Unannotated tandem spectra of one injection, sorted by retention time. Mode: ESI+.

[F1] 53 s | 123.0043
ProductMz | Relative intensity
62.9840 | 0.04
64.9968 | 0.04
76.9983 | 0.03
80.9920 | 0.05
86.9616 | 0.04
88.9513 | 0.07
90.9038 | 0.05
94.9594 | 0.03
95.0089 | 0.46
104.9316 | 0.03
104.9583 | 0.12
105.0022 | 0.05
106.9621 | 0.06
123.0036 | 1.00

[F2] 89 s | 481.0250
ProductMz | Relative intensity
82.9479 | 0.05
142.9484 | 0.07
164.9310 | 0.11
185.0397 | 0.05
188.9435 | 0.06
203.0545 | 0.27
266.8780 | 0.12
284.8898 | 0.40
288.8625 | 0.06
306.8740 | 0.09
364.8493 | 0.06
365.1065 | 1.00
382.8684 | 0.08
386.8105 | 0.07

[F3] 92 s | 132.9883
ProductMz | Relative intensity
61.0402 | 0.18
61.0815 | 0.01
68.9812 | 0.06
90.0661 | 0.12
91.0562 | 0.09
101.0096 | 0.07
104.9286 | 0.05
114.9857 | 0.04
116.1049 | 0.04
132.9880 | 1.00

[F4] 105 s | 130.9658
ProductMz | Relative intensity
84.9598 | 1.00
86.9521 | 0.03
102.9423 | 0.10
130.9661 | 0.52

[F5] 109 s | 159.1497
ProductMz | Relative intensity
99.0419 | 0.01
122.9522 | 0.02
159.1496 | 1.00

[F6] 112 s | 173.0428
ProductMz | Relative intensity
56.9652 | 1.00
58.0643 | 0.03
82.9795 | 0.13
100.9904 | 0.24
108.9774 | 0.04
118.9182 | 0.25
136.9276 | 0.13
140.9522 | 0.04
155.0175 | 0.09
173.0411 | 0.10

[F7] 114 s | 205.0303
ProductMz | Relative intensity
60.9861 | 0.06
85.0297 | 0.37
86.0333 | 0.20
87.0036 | 0.04
105.0126 | 0.14
114.9971 | 0.59
133.0079 | 1.00
141.0183 | 0.05
145.0541 | 0.08
149.0390 | 0.04
159.0233 | 0.08
161.0108 | 0.06
169.0107 | 0.16
177.0305 | 0.10

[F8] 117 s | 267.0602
ProductMz | Relative intensity
96.9283 | 0.04
103.1295 | 0.11
104.9943 | 0.16
113.0158 | 0.21
135.0340 | 0.04
162.9985 | 0.39
173.0076 | 0.32
175.0080 | 0.05
193.0311 | 0.13
216.8963 | 0.14
216.9452 | 0.11
234.9077 | 0.20
248.9476 | 0.24
267.0591 | 1.00

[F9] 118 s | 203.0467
ProductMz | Relative intensity
69.0181 | 0.06
85.0131 | 0.12
85.0404 | 0.21
94.9974 | 0.27
113.0210 | 1.00
113.0571 | 0.09
129.0405 | 0.15
139.0246 | 0.79
157.0338 | 0.15
158.9140 | 0.10
164.9267 | 0.12

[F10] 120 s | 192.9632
ProductMz | Relative intensity
80.9473 | 0.19
128.9807 | 0.03
129.0197 | 0.05
133.0062 | 0.03
135.0025 | 0.92
142.9918 | 0.13
161.0060 | 0.12
165.0351 | 0.03
174.9921 | 0.64
192.9641 | 1.00

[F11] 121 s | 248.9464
ProductMz | Relative intensity
80.9466 | 1.00
88.9959 | 0.61
98.9760 | 0.73
113.0074 | 0.22
136.9327 | 0.43
137.0118 | 0.58
157.0373 | 0.94
158.9082 | 0.38
159.0165 | 0.91
175.0461 | 0.38
176.8943 | 0.41
185.0314 | 0.61
194.9597 | 0.40
202.9431 | 0.28

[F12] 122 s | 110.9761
ProductMz | Relative intensity
87.0090 | 0.10
92.9414 | 0.06
110.9759 | 1.00

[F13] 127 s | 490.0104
ProductMz | Relative intensity
80.9470 | 0.08
124.9363 | 0.07
137.0618 | 0.08
251.0996 | 0.04
256.9796 | 0.07
290.0885 | 0.15
328.1040 | 0.06
336.9258 | 0.07
355.9452 | 0.04
357.9539 | 0.03
374.0235 | 0.29
392.0354 | 1.00
396.7604 | 0.05
416.7379 | 0.04

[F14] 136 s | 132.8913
ProductMz | Relative intensity
56.9627 | 0.08
72.9388 | 0.14
84.9587 | 0.10
86.9570 | 0.12
88.9691 | 0.52
100.9316 | 0.11
101.0090 | 1.00
102.9441 | 0.18
104.9475 | 0.12
114.9884 | 0.77
115.0170 | 0.20
115.0942 | 0.26
115.1120 | 0.05
132.8948 | 0.34

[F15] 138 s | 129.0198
ProductMz | Relative intensity
56.9392 | 0.09
56.9649 | 0.10
62.9817 | 0.08
66.9438 | 0.04
68.9969 | 1.00
84.9826 | 0.23
87.0065 | 0.08
92.9649 | 0.07
97.0048 | 0.16
97.0255 | 0.07
100.0476 | 0.09
100.9915 | 0.03
111.0428 | 0.04

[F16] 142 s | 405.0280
ProductMz | Relative intensity
103.0127 | 0.03
132.9879 | 0.36
147.0029 | 0.16
164.9283 | 0.04
174.9946 | 0.05
176.9798 | 0.07
218.9854 | 0.05
236.9994 | 1.00
301.0076 | 0.06
333.9204 | 0.05
359.0339 | 0.04
368.9473 | 0.05

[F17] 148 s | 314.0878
ProductMz | Relative intensity
155.0303 | 0.05
204.0560 | 0.16
207.9893 | 0.04
209.0516 | 0.08
224.0568 | 0.04
248.0537 | 0.05
249.9678 | 0.04
250.9022 | 0.07
263.9597 | 0.05
264.9665 | 0.10
278.0629 | 0.12
278.8676 | 0.05
296.0753 | 0.55
314.0857 | 1.00

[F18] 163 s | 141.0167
ProductMz | Relative intensity
95.0283 | 0.53
97.9674 | 1.00
98.0208 | 0.04
113.0703 | 0.15

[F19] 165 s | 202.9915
ProductMz | Relative intensity
156.9814 | 1.00
185.0075 | 0.06

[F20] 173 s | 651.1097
ProductMz | Relative intensity
124.0057 | 0.10
231.0434 | 0.07
288.0650 | 0.07
312.0515 | 0.19
344.0204 | 0.14
346.0427 | 0.17
350.9235 | 0.17
351.0026 | 0.07
484.1220 | 0.09
514.7305 | 0.08
522.0627 | 0.26
576.0681 | 0.19
633.1048 | 0.19
651.1104 | 1.00

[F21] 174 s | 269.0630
ProductMz | Relative intensity
58.9953 | 0.06
90.0003 | 0.11
92.0154 | 0.09
97.0113 | 0.11
105.9796 | 0.04
115.0225 | 1.00
116.0244 | 0.06
142.0316 | 0.11
143.0166 | 0.21
156.9754 | 0.04
160.0435 | 0.29
171.0000 | 0.05
210.9213 | 0.04
233.0558 | 0.04

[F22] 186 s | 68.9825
ProductMz | Relative intensity
56.9636 | 1.00
56.9864 | 0.05
68.9808 | 0.51

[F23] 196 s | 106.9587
ProductMz | Relative intensity
74.9319 | 0.81
75.0020 | 0.20
75.0257 | 0.07
77.0186 | 0.88
78.9525 | 0.06
78.9951 | 0.11
88.9530 | 0.65
88.9960 | 0.37
89.0193 | 0.18
89.0404 | 0.49
93.0117 | 0.17
97.9554 | 0.03
105.0131 | 0.32
106.9583 | 1.00

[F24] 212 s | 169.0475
ProductMz | Relative intensity
56.9630 | 0.07
103.0174 | 0.05
104.9324 | 0.05
118.9205 | 0.47
119.0105 | 0.14
122.9492 | 0.05
133.0268 | 0.08
136.9323 | 1.00
139.0857 | 0.03
140.9518 | 0.21

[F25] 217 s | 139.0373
ProductMz | Relative intensity
68.9982 | 0.10
70.9827 | 0.05
74.9299 | 1.00
75.0035 | 0.05
84.9588 | 0.07
88.9516 | 0.15
89.0175 | 0.18
92.9678 | 0.14
102.9675 | 0.05
118.9236 | 0.08
120.9137 | 0.05
120.9533 | 0.18
120.9982 | 0.08

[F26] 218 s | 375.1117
ProductMz | Relative intensity
122.9873 | 0.04
145.0180 | 0.07
189.0440 | 0.86
194.8583 | 0.04
225.0209 | 1.00
276.8833 | 0.03
277.0188 | 0.04
282.8368 | 0.04
287.8296 | 0.05
309.8786 | 0.06
339.1387 | 0.30

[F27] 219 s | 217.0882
ProductMz | Relative intensity
81.0310 | 0.25
83.0459 | 0.41
84.9570 | 0.86
88.9512 | 0.33
98.9760 | 0.31
99.0420 | 0.29
152.9122 | 0.77
156.9518 | 0.27
166.9554 | 0.25
173.0765 | 0.34
180.9211 | 0.73
180.9365 | 0.53
198.9319 | 1.00
198.9745 | 0.24

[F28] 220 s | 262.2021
ProductMz | Relative intensity
59.9731 | 0.03
212.8700 | 0.04
226.9022 | 0.12
226.9195 | 0.07
230.2517 | 0.02
244.0467 | 0.08
244.1545 | 0.14
244.8572 | 0.09
244.8918 | 0.07
244.9267 | 0.02
246.8887 | 0.03
253.9385 | 0.03
255.9040 | 0.16
262.2032 | 1.00

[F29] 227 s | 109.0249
ProductMz | Relative intensity
76.9281 | 0.24
76.9953 | 0.07
78.9849 | 0.08
79.0147 | 0.57
79.0410 | 0.02
80.9593 | 0.12
90.9812 | 0.36
109.0252 | 1.00

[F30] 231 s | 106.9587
ProductMz | Relative intensity
74.9306 | 1.00
75.0038 | 0.05
77.0191 | 0.31
79.0546 | 0.07
88.9522 | 0.16
88.9916 | 0.13
89.0198 | 0.36
93.0094 | 0.08
97.9598 | 0.23
105.0086 | 0.04
106.9583 | 0.31

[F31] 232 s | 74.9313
ProductMz | Relative intensity
74.9310 | 1.00
74.9757 | 0.04
75.0016 | 0.12
75.0442 | 0.32
75.0921 | 0.01
75.2232 | 0.02
75.2804 | 0.01

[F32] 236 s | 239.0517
ProductMz | Relative intensity
83.0216 | 0.13
84.9586 | 0.12
118.9856 | 0.28
132.8888 | 0.06
132.9043 | 0.09
134.9760 | 0.09
143.0427 | 1.00
159.0211 | 0.06
160.9360 | 0.09
174.9504 | 0.07
179.0181 | 0.32
192.9908 | 0.07
194.1140 | 0.07
220.9264 | 0.06

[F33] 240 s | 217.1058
ProductMz | Relative intensity
74.9299 | 0.03
80.9484 | 0.02
158.9387 | 0.02
170.9393 | 0.01
181.0501 | 0.03
184.8322 | 0.01
184.8830 | 0.01
184.9062 | 0.04
184.9454 | 0.04
198.9260 | 0.05
198.9896 | 0.04
199.0182 | 0.05
207.8738 | 0.01
217.1061 | 1.00

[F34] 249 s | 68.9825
ProductMz | Relative intensity
69.0460 | 1.00
69.0905 | 0.04

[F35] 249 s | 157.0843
ProductMz | Relative intensity
92.8985 | 1.00
117.9241 | 0.98
117.9817 | 0.07
118.9216 | 0.58
118.9500 | 0.04
138.9665 | 0.22
140.1443 | 0.18
141.9445 | 0.28
157.0822 | 0.89

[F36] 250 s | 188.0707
ProductMz | Relative intensity
101.0159 | 0.20
113.9718 | 0.36
119.0081 | 0.72
119.0666 | 0.04
126.0503 | 0.12
136.9287 | 0.07
146.8979 | 1.00
146.9395 | 0.04
185.7842 | 0.15

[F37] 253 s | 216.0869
ProductMz | Relative intensity
86.9507 | 0.12
183.9401 | 0.04
190.8426 | 0.01
197.8986 | 0.12
198.1508 | 0.04
216.0851 | 1.00

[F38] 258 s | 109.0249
ProductMz | Relative intensity
76.9277 | 0.26
76.9967 | 0.01
77.0833 | 0.03
79.0151 | 0.20
90.9797 | 0.35
91.0050 | 0.02
91.0282 | 0.01
91.9669 | 0.02
99.9513 | 0.04
109.0245 | 1.00

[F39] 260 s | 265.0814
ProductMz | Relative intensity
133.0032 | 0.46
136.9308 | 0.53
149.0327 | 0.57
158.9989 | 0.56
168.8524 | 0.81
179.8982 | 1.00
184.9265 | 0.52
189.0271 | 0.42
198.9078 | 0.37
205.8663 | 0.37
210.8585 | 0.96
211.9362 | 0.36
218.8819 | 0.37
246.8946 | 0.59

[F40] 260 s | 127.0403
ProductMz | Relative intensity
75.0027 | 0.14
76.9976 | 0.38
80.9368 | 0.10
81.0423 | 0.11
94.9729 | 0.12
95.0077 | 1.00
96.9874 | 0.04
100.9321 | 0.11
108.9545 | 0.27
109.0236 | 0.84
109.0992 | 0.19
110.9478 | 0.17
117.9507 | 0.25

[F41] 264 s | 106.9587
ProductMz | Relative intensity
59.0075 | 0.52
62.9619 | 0.06
74.9312 | 1.00
75.0020 | 0.81
75.0487 | 0.06
77.0183 | 0.24
79.0503 | 0.05
81.9647 | 0.04
88.9535 | 0.26
89.0182 | 0.28

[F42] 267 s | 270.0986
ProductMz | Relative intensity
55.9329 | 0.14
56.0485 | 0.25
86.0622 | 0.18
104.0711 | 1.00
149.0247 | 0.30
157.8868 | 0.10
190.0153 | 0.16
191.8618 | 0.10
205.9388 | 0.12
206.8808 | 0.10
224.9136 | 0.21
233.9216 | 0.19
234.0697 | 0.12
252.9555 | 0.07

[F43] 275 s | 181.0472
ProductMz | Relative intensity
83.0104 | 0.11
84.9606 | 1.00
93.0129 | 0.21
116.9788 | 0.13
118.9192 | 0.08
120.9842 | 0.21
121.0063 | 0.28
134.9425 | 0.49
150.9608 | 0.10
150.9948 | 0.09
152.9021 | 0.10
162.9341 | 0.10
162.9701 | 0.13
163.9803 | 0.12

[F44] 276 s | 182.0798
ProductMz | Relative intensity
84.9590 | 0.03
108.0425 | 0.07
128.9778 | 0.07
134.9172 | 0.05
136.9302 | 0.10
138.0576 | 0.09
149.9245 | 0.05
150.8580 | 0.03
150.9350 | 0.05
151.9226 | 0.06
154.9438 | 0.05
163.8945 | 0.08
163.9745 | 0.03
182.0810 | 1.00

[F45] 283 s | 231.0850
ProductMz | Relative intensity
80.9463 | 0.08
84.9600 | 0.12
152.9047 | 0.07
158.0353 | 0.06
166.9593 | 0.15
177.8773 | 0.06
180.9748 | 0.10
180.9887 | 0.08
182.9339 | 0.20
193.9101 | 0.19
198.9314 | 0.06
198.9582 | 0.11
212.9433 | 0.09
231.0841 | 1.00

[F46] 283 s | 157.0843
ProductMz | Relative intensity
74.9312 | 0.27
92.9028 | 0.27
94.1007 | 0.06
107.9382 | 0.39
124.9303 | 0.64
149.0232 | 0.12
157.0845 | 1.00

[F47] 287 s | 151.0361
ProductMz | Relative intensity
86.9635 | 0.04
118.9730 | 0.03
118.9893 | 0.03
119.0100 | 0.04
119.9880 | 0.04
120.9874 | 0.04
122.8712 | 0.03
123.0512 | 0.03
128.9921 | 0.08
132.9028 | 0.10
132.9625 | 0.09
133.0275 | 0.20
134.9181 | 0.03
151.0366 | 1.00

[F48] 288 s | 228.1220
ProductMz | Relative intensity
106.0117 | 0.12
148.1113 | 0.49
151.9228 | 0.26
154.9063 | 0.27
163.9055 | 0.24
163.9379 | 0.23
167.9367 | 0.10
171.9148 | 0.36
186.9234 | 0.52
192.0105 | 0.37
195.9911 | 0.19
196.0995 | 0.28
196.9301 | 0.20
228.1195 | 1.00

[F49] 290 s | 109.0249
ProductMz | Relative intensity
76.9290 | 0.30
76.9997 | 0.06
79.0131 | 0.15
90.9787 | 0.30
107.0089 | 0.06
109.0258 | 1.00

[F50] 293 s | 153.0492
ProductMz | Relative intensity
75.0021 | 0.15
77.0169 | 0.11
84.9596 | 0.13
88.9526 | 1.00
102.9428 | 0.12
104.9584 | 0.28
105.0101 | 0.13
107.0305 | 0.11
116.9345 | 0.21
120.9522 | 0.51
120.9753 | 0.12
122.9677 | 0.22
135.0154 | 0.15
136.0368 | 0.13

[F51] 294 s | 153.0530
ProductMz | Relative intensity
83.0486 | 0.18
84.9601 | 0.43
88.9090 | 0.26
88.9518 | 1.00
90.9917 | 0.30
92.9757 | 0.21
102.9435 | 0.90
104.9586 | 0.46
105.0091 | 0.98
107.0274 | 0.15
120.9551 | 0.45
122.9699 | 1.00
134.9669 | 0.13
134.9840 | 0.31

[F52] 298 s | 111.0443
ProductMz | Relative intensity
60.9518 | 0.28
60.9880 | 0.17
62.9990 | 0.35
74.9316 | 1.00
82.9596 | 0.07
83.0072 | 0.18
83.0482 | 0.05
84.9587 | 0.24
92.9760 | 0.40
93.0101 | 0.29

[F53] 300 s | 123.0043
ProductMz | Relative intensity
58.9535 | 1.00
60.9516 | 0.09
60.9866 | 0.04
62.9811 | 0.03
68.9967 | 0.06
75.0033 | 0.26
76.9989 | 0.22
85.0052 | 0.06
90.9042 | 0.45
90.9546 | 0.07
90.9804 | 0.83
94.0642 | 0.06
95.0082 | 0.09
104.9587 | 0.18

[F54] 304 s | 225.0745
ProductMz | Relative intensity
80.0512 | 0.20
84.9593 | 0.27
148.9641 | 0.17
156.9542 | 0.16
161.0198 | 0.35
167.0330 | 0.23
178.9138 | 0.23
181.0880 | 0.15
181.8912 | 0.15
189.0423 | 0.16
192.8746 | 0.24
192.9410 | 1.00
200.9944 | 0.35
225.0718 | 0.18

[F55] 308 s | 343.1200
ProductMz | Relative intensity
56.9652 | 0.10
115.0087 | 0.16
173.0493 | 0.53
198.9331 | 0.04
209.0258 | 1.00
210.8791 | 0.04
214.8879 | 0.05
247.0839 | 0.05
249.1020 | 0.04
266.8436 | 0.08
274.8470 | 0.04
279.0247 | 0.04
296.8707 | 0.04
307.1443 | 0.56

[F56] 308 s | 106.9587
ProductMz | Relative intensity
59.0080 | 0.37
60.9862 | 0.10
62.9843 | 0.10
70.9800 | 0.10
74.9313 | 0.47
75.0019 | 1.00
77.0184 | 0.18
88.9542 | 0.16
89.0194 | 0.35
90.9989 | 0.03
93.0118 | 0.04

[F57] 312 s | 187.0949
ProductMz | Relative intensity
81.0688 | 0.08
96.9951 | 0.12
102.9702 | 0.07
112.0981 | 0.34
118.9211 | 0.16
124.9650 | 0.32
136.9314 | 1.00
136.9749 | 0.13
138.9813 | 0.28
150.9111 | 0.26
167.1216 | 0.05
168.9915 | 0.41
169.2027 | 0.05
187.0965 | 0.48

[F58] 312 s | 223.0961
ProductMz | Relative intensity
119.0001 | 0.41
122.9670 | 0.69
125.0214 | 0.28
130.9660 | 1.00
149.0232 | 0.92
172.8503 | 0.38
172.9360 | 0.85
172.9753 | 0.37
178.1210 | 0.69
190.9111 | 0.33
194.9188 | 0.25
204.8993 | 0.25
205.0851 | 0.28
223.0962 | 0.64

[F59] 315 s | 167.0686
ProductMz | Relative intensity
73.0645 | 0.02
84.9578 | 0.07
116.9858 | 0.23
120.9792 | 0.07
134.8884 | 0.17
134.9590 | 0.51
135.0301 | 0.10
135.9595 | 0.07
136.9801 | 0.09
148.9448 | 0.04
148.9984 | 0.13
150.8754 | 0.05
157.9209 | 0.04
167.0688 | 1.00

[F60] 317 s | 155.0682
ProductMz | Relative intensity
56.9636 | 0.23
64.9973 | 0.17
73.0762 | 0.33
76.9986 | 0.21
86.9717 | 0.10
90.9040 | 0.35
92.9923 | 0.27
95.0086 | 1.00
106.9982 | 0.13
118.9199 | 0.21
122.9484 | 0.15
123.0038 | 0.18
124.9614 | 0.17
136.9323 | 0.76

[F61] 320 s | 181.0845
ProductMz | Relative intensity
62.9810 | 0.04
84.9607 | 1.00
93.0119 | 0.05
100.0274 | 0.04
102.9285 | 0.04
106.0629 | 0.06
116.9317 | 0.20
116.9750 | 0.16
121.0767 | 0.04
123.0415 | 0.20
142.9292 | 0.08
149.0728 | 0.08
150.9642 | 0.05
162.9405 | 0.09

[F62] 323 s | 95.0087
ProductMz | Relative intensity
58.9503 | 0.02
62.9459 | 0.01
76.9274 | 0.02
76.9984 | 0.09
80.9650 | 0.02
80.9906 | 0.10
92.9930 | 0.05
95.0081 | 1.00

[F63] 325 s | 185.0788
ProductMz | Relative intensity
74.9312 | 0.17
84.9573 | 0.15
102.9425 | 0.19
104.9576 | 0.19
115.9226 | 0.13
120.9538 | 0.43
122.9690 | 0.38
123.0129 | 0.12
135.0177 | 0.13
136.9851 | 1.00
139.0250 | 0.13
151.9948 | 0.16
152.9793 | 0.31
166.9981 | 0.33

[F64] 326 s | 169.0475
ProductMz | Relative intensity
56.9643 | 0.08
81.9651 | 0.03
83.0490 | 0.04
88.9950 | 0.04
94.9603 | 0.03
118.9203 | 0.53
119.0082 | 0.21
120.9590 | 0.06
122.9509 | 0.04
133.0263 | 0.04
134.0225 | 0.05
136.9315 | 1.00
151.0090 | 0.04

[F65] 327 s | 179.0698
ProductMz | Relative intensity
68.9825 | 0.20
76.9296 | 0.31
84.9590 | 0.68
89.0605 | 0.54
100.0361 | 0.61
100.9972 | 0.38
116.9944 | 0.70
119.0115 | 0.59
128.9629 | 0.23
131.0072 | 1.00
134.9112 | 0.72
143.0401 | 0.96
148.9567 | 0.35
160.9362 | 0.42

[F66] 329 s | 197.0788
ProductMz | Relative intensity
55.9931 | 0.63
70.9939 | 0.47
84.9594 | 0.53
101.0430 | 0.28
109.0474 | 0.33
119.0068 | 0.33
139.1205 | 0.43
146.9354 | 0.33
146.9607 | 1.00
150.9928 | 0.72
151.0066 | 0.45
164.9579 | 0.43
165.8861 | 0.68
180.9563 | 0.32

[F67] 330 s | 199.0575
ProductMz | Relative intensity
74.9311 | 0.02
166.9414 | 0.05
166.9580 | 0.23
167.0434 | 0.05
167.1076 | 0.03
167.9585 | 0.05
168.9714 | 0.06
170.8652 | 0.03
180.9494 | 0.26
180.9740 | 0.06
181.0398 | 0.04
181.9479 | 0.06
186.8241 | 0.04
199.0592 | 1.00

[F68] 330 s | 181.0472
ProductMz | Relative intensity
69.0675 | 0.06
84.9598 | 1.00
88.9909 | 0.10
93.0153 | 0.07
106.0359 | 0.06
116.9343 | 0.07
121.0075 | 0.09
130.9553 | 0.08
132.9503 | 0.07
133.0022 | 0.09
134.8926 | 0.06
134.9425 | 0.40
150.9660 | 0.17
163.0149 | 0.11

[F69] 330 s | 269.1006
ProductMz | Relative intensity
80.9469 | 0.42
125.0229 | 0.42
163.0370 | 0.28
165.0254 | 0.26
177.9723 | 0.22
190.9513 | 0.72
192.9371 | 0.35
204.8860 | 0.93
218.9289 | 0.32
232.8938 | 0.19
235.8902 | 0.29
241.0633 | 0.23
250.8978 | 0.27
269.1013 | 1.00

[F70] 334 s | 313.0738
ProductMz | Relative intensity
100.9906 | 0.05
189.0432 | 0.24
197.0092 | 0.03
215.0600 | 0.05
215.9152 | 0.03
216.8421 | 0.05
216.8745 | 0.05
226.8260 | 0.04
233.0700 | 0.34
244.9211 | 0.03
270.8180 | 0.06
277.0984 | 1.00

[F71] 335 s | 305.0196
ProductMz | Relative intensity
84.9981 | 0.10
122.9755 | 0.07
127.0065 | 0.06
150.9716 | 0.42
153.0244 | 0.06
155.0030 | 0.11
169.0175 | 0.32
178.9989 | 0.07
197.0134 | 1.00
198.9938 | 0.19
215.0230 | 0.15
259.0207 | 0.06
261.1305 | 0.10
287.1284 | 0.72

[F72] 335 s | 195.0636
ProductMz | Relative intensity
56.9425 | 0.07
77.0395 | 0.09
84.9606 | 1.00
105.0726 | 0.16
117.0936 | 0.20
124.9384 | 0.09
142.9452 | 0.10
147.0233 | 0.15
148.9571 | 0.11
149.0279 | 0.08
150.8747 | 0.09
163.0606 | 0.10
177.0399 | 0.07
195.0647 | 0.14

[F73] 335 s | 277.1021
ProductMz | Relative intensity
84.9597 | 0.30
134.9404 | 0.34
145.0159 | 0.62
162.9519 | 0.30
167.0045 | 0.28
169.0179 | 0.47
187.9039 | 0.28
189.0443 | 0.61
200.8715 | 0.45
226.9043 | 0.68
232.1314 | 0.39
233.0678 | 0.65
255.0317 | 0.29
277.0989 | 1.00

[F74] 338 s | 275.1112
ProductMz | Relative intensity
100.9885 | 0.08
123.0103 | 0.06
125.0107 | 0.08
169.0726 | 0.10
171.0459 | 0.08
187.8778 | 0.06
212.8948 | 0.13
217.1080 | 0.10
224.9075 | 0.20
227.8719 | 0.06
228.9408 | 0.06
242.9646 | 0.07
252.8600 | 0.06
275.1096 | 1.00

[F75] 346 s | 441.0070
ProductMz | Relative intensity
88.0218 | 1.00
173.9543 | 0.20
217.0334 | 0.06
217.0855 | 0.05
225.1028 | 0.07
262.9854 | 0.90
283.0677 | 0.03
306.9366 | 0.03
336.9074 | 0.04

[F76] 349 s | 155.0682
ProductMz | Relative intensity
62.9824 | 0.07
64.9973 | 0.06
75.0021 | 0.07
76.9979 | 0.17
80.9914 | 0.06
90.9033 | 0.31
90.9791 | 0.20
92.9915 | 0.18
95.0085 | 1.00
106.9554 | 0.09
123.0055 | 0.17
124.9612 | 0.12
136.9338 | 0.15
137.0094 | 0.06

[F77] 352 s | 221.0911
ProductMz | Relative intensity
84.9594 | 0.58
98.9730 | 0.23
104.9799 | 0.17
136.9333 | 0.50
139.0033 | 0.25
144.9298 | 0.16
157.0118 | 0.32
174.9669 | 0.17
176.8972 | 0.25
176.9429 | 0.35
177.8883 | 0.65
188.9151 | 0.32
189.0018 | 0.17
221.0925 | 1.00

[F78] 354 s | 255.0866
ProductMz | Relative intensity
74.0590 | 0.40
84.9608 | 0.58
128.9898 | 0.80
136.9299 | 0.44
180.9371 | 0.74
200.9270 | 0.59
204.8884 | 0.86
204.9204 | 0.40
209.0860 | 1.00
218.9423 | 0.58
220.9062 | 0.54
236.8580 | 0.48
236.9066 | 0.74
255.0850 | 0.57

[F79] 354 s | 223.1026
ProductMz | Relative intensity
84.9592 | 0.01
176.9671 | 0.06
186.9416 | 0.11
187.0396 | 0.09
187.0925 | 0.01
190.8474 | 0.02
190.8770 | 0.04
190.9437 | 0.10
190.9843 | 0.06
194.8830 | 0.03
204.8882 | 0.07
204.9456 | 0.05
204.9763 | 0.06
223.1025 | 1.00

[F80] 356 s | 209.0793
ProductMz | Relative intensity
73.0638 | 0.39
82.9437 | 0.04
84.9599 | 1.00
128.9434 | 0.44
132.9698 | 0.08
146.9351 | 0.11
170.9351 | 0.13
172.9333 | 0.49
176.9649 | 0.15
177.1096 | 0.11
209.0802 | 0.86

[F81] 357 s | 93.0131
ProductMz | Relative intensity
61.0296 | 0.12
62.9887 | 0.04
74.9317 | 0.07
75.0011 | 0.11
84.9593 | 0.07
90.9972 | 0.01
93.0128 | 1.00

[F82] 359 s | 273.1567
ProductMz | Relative intensity
109.0891 | 0.01
195.1097 | 0.02
213.1248 | 0.18
214.1289 | 0.01
222.8626 | 0.01
222.9821 | 0.04
240.8863 | 0.03
241.8912 | 0.03
254.9408 | 0.01
254.9817 | 0.03
257.8430 | 0.01
257.8925 | 0.03
273.1562 | 1.00

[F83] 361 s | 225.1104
ProductMz | Relative intensity
82.9439 | 0.25
84.9619 | 0.38
98.1005 | 0.27
128.9653 | 0.24
160.9398 | 0.69
163.0379 | 0.35
176.9419 | 0.32
178.9161 | 0.44
178.9472 | 0.42
181.8916 | 0.28
184.9031 | 0.22
192.9396 | 0.57
206.8978 | 0.30
225.1104 | 1.00

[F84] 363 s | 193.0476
ProductMz | Relative intensity
51.9393 | 0.14
58.0664 | 0.16
59.0509 | 0.22
72.9553 | 0.30
84.9591 | 1.00
118.9520 | 0.09
128.9862 | 0.08
131.0089 | 0.26
146.0677 | 0.24
154.9698 | 0.12
156.9628 | 0.23

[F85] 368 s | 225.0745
ProductMz | Relative intensity
84.9592 | 1.00
99.0075 | 0.16
133.0631 | 0.27
137.0565 | 0.48
164.8949 | 0.24
173.9234 | 0.41
180.9139 | 0.13
181.9067 | 0.34
192.9354 | 0.51
204.9115 | 0.14
206.8788 | 0.19
206.9712 | 0.25
207.0989 | 0.14
225.0744 | 0.29

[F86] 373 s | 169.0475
ProductMz | Relative intensity
60.9404 | 0.16
88.0849 | 0.04
92.9913 | 0.13
103.0172 | 0.08
106.9652 | 0.08
108.9696 | 0.05
109.1036 | 0.05
118.9209 | 0.45
119.0077 | 0.38
122.9477 | 0.07
124.0771 | 0.04
125.9374 | 0.17
133.0238 | 0.09
136.9319 | 1.00

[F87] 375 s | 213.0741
ProductMz | Relative intensity
80.9465 | 0.59
84.9605 | 1.00
86.0594 | 0.47
100.1079 | 0.23
134.9687 | 0.17
140.9526 | 0.40
148.0021 | 0.40
163.0183 | 0.66
164.9859 | 0.24
167.8822 | 0.60
176.1454 | 0.46
177.9801 | 0.11
179.9231 | 0.21
194.9305 | 0.13

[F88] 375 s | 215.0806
ProductMz | Relative intensity
84.9599 | 0.46
118.9221 | 0.21
136.9316 | 1.00
137.0079 | 0.14
140.9177 | 0.36
150.9129 | 0.10
150.9646 | 0.12
164.9589 | 0.15
169.0339 | 0.23
170.9268 | 0.27
172.1138 | 0.16
178.9283 | 0.15
196.8929 | 0.11
215.0812 | 0.42

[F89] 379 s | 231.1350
ProductMz | Relative intensity
68.9820 | 0.10
134.0948 | 0.06
186.9930 | 0.04
194.9123 | 0.08
195.9909 | 0.05
196.8987 | 0.05
198.9408 | 0.43
198.9861 | 0.18
199.0266 | 0.04
199.0906 | 0.04
205.9518 | 0.13
212.8433 | 0.04
212.9467 | 0.13
231.1343 | 1.00

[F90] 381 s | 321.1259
ProductMz | Relative intensity
86.0944 | 0.18
136.9335 | 0.14
189.0447 | 0.39
233.0701 | 1.00
255.8332 | 0.17
256.8819 | 0.17
258.9081 | 0.21
275.8452 | 0.25
277.0967 | 0.66
284.8771 | 0.39
284.8948 | 0.17
287.8602 | 0.17
303.1389 | 0.23
321.1272 | 0.95

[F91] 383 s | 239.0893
ProductMz | Relative intensity
84.9597 | 1.00
91.0514 | 0.25
104.9907 | 0.33
125.0975 | 0.24
143.0407 | 0.77
148.9483 | 0.53
153.8961 | 0.72
160.9396 | 0.25
162.8952 | 0.35
168.9370 | 0.20
179.0673 | 0.71
192.9608 | 0.15
206.8889 | 0.26
220.9357 | 0.55

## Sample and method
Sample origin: Mus musculus
Mass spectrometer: 6545 Q-TOF LC/MS
Preparation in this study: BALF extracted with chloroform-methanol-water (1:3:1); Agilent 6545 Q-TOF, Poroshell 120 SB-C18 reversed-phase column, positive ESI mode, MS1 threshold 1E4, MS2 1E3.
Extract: chloroform-methanol-water (1:3:1)
Material: bronchoalveolar lavage fluid
Health: ARDS
Treatment: ARDS, sham treatment
Latitude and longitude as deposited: 40.00 N, 83.02 W
Study: Untargeted metabolomics of mice BALF (treatment of ARDS with EVs) (POS mode 1E4 1E3)
